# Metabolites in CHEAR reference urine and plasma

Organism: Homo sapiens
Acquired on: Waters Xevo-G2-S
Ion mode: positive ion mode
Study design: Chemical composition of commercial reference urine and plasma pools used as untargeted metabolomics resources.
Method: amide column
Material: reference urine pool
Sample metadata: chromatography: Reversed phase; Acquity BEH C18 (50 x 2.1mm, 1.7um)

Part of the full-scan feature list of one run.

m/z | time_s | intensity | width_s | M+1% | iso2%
300.908 | 234 | 3.2e3 | 7 | - | -
365.106 | 239 | 6.0e3 | 9 | 12 | -
142.948 | 242 | 2.5e3 | 25 | - | -
191.066 | 245 | 2.4e3 | 11 | - | -
212.102 | 247 | 2.4e3 | 6 | - | -
261.131 | 249 | 1.8e3 | 24 | - | -
415.038 | 250 | 2.1e3 | 4 | - | -
217.105 | 250 | 1.8e3 | 21 | - | -
262.909 | 251 | 1.6e3 | 23 | - | -
346.121 | 251 | 1.6e3 | 6 | - | -
173.092 | 253 | 1.3e4 | 10 | 9 | 8
358.981 | 253 | 4.0e3 | 19 | - | -
353.138 | 255 | 3.0e3 | 11 | - | -
162.112 | 255 | 2.1e3 | 16 | - | -
114.066 | 256 | 4.1e3 | 62 | - | -
249.070 | 256 | 1.7e3 | 9 | - | -
264.119 | 257 | 1.9e4 | 6 | 13 | -
176.102 | 257 | 2.5e3 | 16 | - | -
159.076 | 257 | 1.9e3 | 7 | - | -
249.066 | 257 | 1.7e3 | 9 | - | -
157.061 | 258 | 6.5e3 | 32 | - | -
104.107 | 258 | 4.0e3 | 71 | - | -
190.108 | 259 | 2.0e3 | 12 | - | -
229.152 | 259 | 1.7e3 | 14 | - | -
243.098 | 260 | 7.6e3 | 7 | - | -
283.089 | 260 | 2.6e3 | 5 | - | -
261.109 | 261 | 2.7e3 | 11 | - | -
171.077 | 262 | 7.6e3 | 31 | - | -
221.078 | 262 | 6.2e3 | 12 | - | -
243.061 | 262 | 2.0e3 | 8 | - | -
203.068 | 262 | 1.7e3 | 9 | - | -
132.077 | 263 | 5.7e3 | 40 | - | -
144.103 | 263 | 2.7e3 | 16 | - | -
138.055 | 263 | 2.3e3 | 32 | - | -
123.056 | 266 | 2.9e3 | 41 | - | -
417.043 | 266 | 2.3e3 | 23 | - | -
130.159 | 267 | 7.3e3 | 68 | - | -
262.104 | 267 | 3.6e3 | 9 | - | -
266.158 | 267 | 3.4e3 | 12 | - | -
270.099 | 268 | 2.0e3 | 10 | - | -
675.241 | 270 | 1.6e3 | 11 | - | -
360.979 | 271 | 3.0e3 | 15 | 18 | -
244.114 | 271 | 1.9e3 | 8 | - | -
568.187 | 271 | 1.6e3 | 15 | - | -
169.061 | 273 | 9.8e3 | 60 | - | -
656.202 | 273 | 6.1e3 | 12 | - | -
672.172 | 273 | 2.5e3 | 8 | 23 | -
415.044 | 274 | 4.4e3 | 46 | - | -
417.039 | 274 | 2.4e3 | 7 | - | -
174.087 | 274 | 1.7e3 | 33 | - | -
206.105 | 274 | 1.7e3 | 13 | - | -
248.088 | 275 | 3.8e3 | 5 | - | -
270.071 | 275 | 1.8e3 | 9 | - | -
180.085 | 275 | 1.7e3 | 8 | - | -
319.130 | 276 | 2.4e3 | 5 | - | -
149.058 | 277 | 3.0e3 | 7 | - | -
260.075 | 277 | 2.7e3 | 6 | - | -
238.091 | 278 | 4.6e3 | 5 | - | -
246.110 | 278 | 4.5e3 | 19 | - | -
302.136 | 279 | 1.0e4 | 7 | 12 | 14
656.209 | 281 | 4.8e3 | 11 | - | -
417.044 | 282 | 1.9e3 | 7 | - | -
365.175 | 283 | 5.0e3 | 7 | - | -
656.196 | 284 | 3.7e3 | 7 | - | -
672.179 | 284 | 2.3e3 | 12 | - | -
656.231 | 284 | 2.0e3 | 7 | - | -
98.985 | 285 | 8.9e3 | 76 | - | -
634.216 | 285 | 1.8e3 | 10 | - | -
286.102 | 286 | 1.9e3 | 9 | - | -
358.981 | 288 | 5.3e3 | 38 | - | -
475.106 | 289 | 2.1e3 | 10 | 23 | -
453.125 | 290 | 2.6e4 | 8 | 17 | 3
351.158 | 291 | 5.7e3 | 7 | - | -
360.978 | 293 | 2.8e3 | 22 | - | -
417.038 | 293 | 2.4e3 | 13 | - | -
144.983 | 294 | 5.3e3 | 53 | - | -
146.980 | 294 | 2.4e3 | 44 | - | -
268.103 | 295 | 3.3e3 | 6 | - | -
290.086 | 295 | 1.9e3 | 7 | - | -
360.987 | 295 | 1.6e3 | 14 | - | -
118.087 | 296 | 2.0e3 | 58 | - | -
657.231 | 301 | 3.6e3 | 11 | - | -
417.045 | 301 | 1.8e3 | 5 | - | -
336.141 | 302 | 5.3e3 | 10 | 28 | -
177.139 | 303 | 4.8e3 | 66 | - | -
358.122 | 303 | 2.2e3 | 5 | - | -
252.068 | 303 | 1.7e3 | 16 | - | -
282.120 | 304 | 1.8e3 | 9 | - | -
415.044 | 305 | 2.7e3 | 4 | - | -
162.076 | 307 | 4.3e3 | 18 | - | -
203.151 | 313 | 2.7e5 | 9 | 9 | -
229.130 | 313 | 1.8e4 | 11 | 10 | -
172.108 | 313 | 4.1e3 | 7 | - | -
158.129 | 314 | 3.3e3 | 8 | - | -
169.059 | 314 | 2.5e3 | 6 | - | -
124.087 | 319 | 3.6e4 | 12 | 8 | -
219.132 | 319 | 1.7e3 | 12 | - | -
192.075 | 320 | 1.7e3 | 12 | - | -
189.160 | 321 | 1.9e5 | 11 | 10 | 1
175.144 | 321 | 1.4e4 | 10 | - | -
282.193 | 321 | 6.5e3 | 12 | 10 | -
130.086 | 322 | 7.9e3 | 13 | - | -
247.140 | 322 | 3.0e3 | 9 | - | -
273.124 | 323 | 1.7e3 | 9 | - | -
259.139 | 324 | 2.2e3 | 15 | - | -
704.201 | 327 | 2.6e3 | 10 | 44 | -
125.071 | 327 | 1.8e3 | 19 | - | -
97.076 | 328 | 2.3e3 | 18 | - | -
153.066 | 329 | 1.1e4 | 16 | 8 | -
357.249 | 329 | 9.8e3 | 13 | - | -
109.077 | 329 | 5.4e3 | 23 | - | -
111.055 | 329 | 2.8e3 | 17 | - | -
96.069 | 329 | 2.7e3 | 17 | - | -
170.093 | 330 | 4.5e5 | 22 | 8 | 1
205.155 | 330 | 1.4e4 | 12 | 12 | -
126.103 | 330 | 8.5e3 | 16 | - | -
339.178 | 331 | 4.9e3 | 14 | 17 | -
95.061 | 331 | 4.0e3 | 18 | - | -
260.197 | 331 | 1.9e3 | 7 | - | -
690.181 | 332 | 1.8e3 | 9 | - | -
252.069 | 332 | 1.6e3 | 15 | - | -
262.139 | 333 | 6.5e3 | 11 | 14 | -
241.031 | 334 | 8.7e3 | 9 | 7 | -
205.120 | 337 | 1.7e3 | 8 | - | -
290.145 | 338 | 5.1e3 | 19 | - | -
159.150 | 339 | 1.3e4 | 13 | 8 | -
156.077 | 340 | 1.8e5 | 16 | 8 | 1
110.072 | 341 | 4.5e4 | 16 | 6 | -
175.119 | 342 | 1.8e3 | 19 | - | -
178.060 | 343 | 1.9e3 | 12 | - | -
271.104 | 344 | 6.9e3 | 13 | 14 | -
302.134 | 346 | 2.0e3 | 13 | - | -
288.119 | 350 | 3.9e3 | 10 | - | -
358.983 | 350 | 1.8e3 | 11 | - | -
339.156 | 351 | 3.3e3 | 16 | 20 | -
589.152 | 355 | 1.9e3 | 6 | - | -
130.087 | 357 | 6.9e3 | 12 | - | -
147.113 | 357 | 6.8e3 | 13 | 10 | -
262.140 | 358 | 2.0e3 | 9 | - | -
298.052 | 358 | 1.8e3 | 11 | - | -
169.061 | 359 | 4.3e3 | 47 | - | -
252.070 | 361 | 1.8e3 | 13 | - | -
144.982 | 364 | 3.5e3 | 23 | - | -
241.130 | 367 | 3.2e4 | 18 | 14 | -
212.104 | 367 | 1.9e3 | 10 | - | -
358.978 | 368 | 2.8e3 | 6 | - | -
121.069 | 369 | 2.0e3 | 21 | - | -
114.066 | 371 | 2.4e3 | 70 | - | -
319.162 | 373 | 5.3e3 | 14 | 17 | -
163.108 | 375 | 2.6e3 | 11 | - | -
415.043 | 376 | 2.2e3 | 24 | - | -
358.981 | 377 | 3.2e3 | 20 | - | -
188.176 | 377 | 2.8e3 | 31 | - | -
104.107 | 380 | 2.2e3 | 75 | - | -
227.114 | 381 | 1.3e4 | 12 | 12 | -
279.156 | 382 | 3.8e3 | 13 | 12 | 7
417.200 | 384 | 2.6e3 | 13 | - | -
144.982 | 385 | 4.3e3 | 42 | - | -
417.197 | 386 | 2.6e3 | 9 | 22 | -
146.981 | 386 | 1.8e3 | 39 | - | -
309.166 | 388 | 2.1e4 | 17 | 14 | 3
130.159 | 388 | 4.5e3 | 80 | - | -
415.038 | 391 | 1.9e3 | 13 | - | -
360.978 | 391 | 1.6e3 | 33 | - | -
291.155 | 392 | 1.8e3 | 17 | - | -
172.116 | 392 | 1.6e3 | 42 | - | -
182.988 | 393 | 1.8e3 | 12 | - | -
273.144 | 396 | 1.7e3 | 17 | - | -
399.146 | 398 | 7.8e3 | 10 | - | -
325.161 | 400 | 1.3e4 | 8 | 11 | 2
169.061 | 400 | 2.7e3 | 14 | - | -
163.083 | 400 | 1.7e3 | 6 | - | -
170.091 | 401 | 2.5e3 | 17 | - | -
252.069 | 407 | 2.1e3 | 18 | - | -
487.213 | 411 | 9.4e3 | 6 | - | -
234.960 | 411 | 2.0e3 | 14 | - | -
110.020 | 417 | 1.0e4 | 16 | - | -
137.988 | 417 | 6.3e3 | 15 | - | -
207.989 | 417 | 3.6e3 | 13 | - | -
182.986 | 418 | 1.6e4 | 14 | 10 | 9
234.953 | 418 | 4.2e3 | 6 | - | -
172.960 | 418 | 1.8e3 | 6 | - | -
222.006 | 420 | 3.0e3 | 9 | - | -
172.957 | 420 | 2.5e3 | 17 | - | -
141.959 | 421 | 7.4e3 | 14 | 8 | -
139.988 | 421 | 3.5e3 | 22 | - | -
255.939 | 422 | 4.5e3 | 10 | - | -
111.020 | 422 | 3.9e3 | 17 | - | -
144.982 | 422 | 2.3e3 | 15 | - | -
95.044 | 425 | 4.4e3 | 31 | - | -
242.996 | 425 | 2.2e3 | 11 | - | -
170.041 | 426 | 8.1e3 | 34 | - | -
94.546 | 426 | 6.0e3 | 28 | - | -
103.548 | 426 | 5.0e3 | 30 | - | -
189.048 | 426 | 2.7e3 | 25 | - | -
184.986 | 426 | 1.9e3 | 8 | - | -
151.036 | 427 | 3.7e4 | 34 | 19 | 17
94.045 | 427 | 2.3e4 | 36 | - | -
154.014 | 427 | 4.1e3 | 29 | - | -
110.009 | 428 | 1.2e4 | 27 | - | -
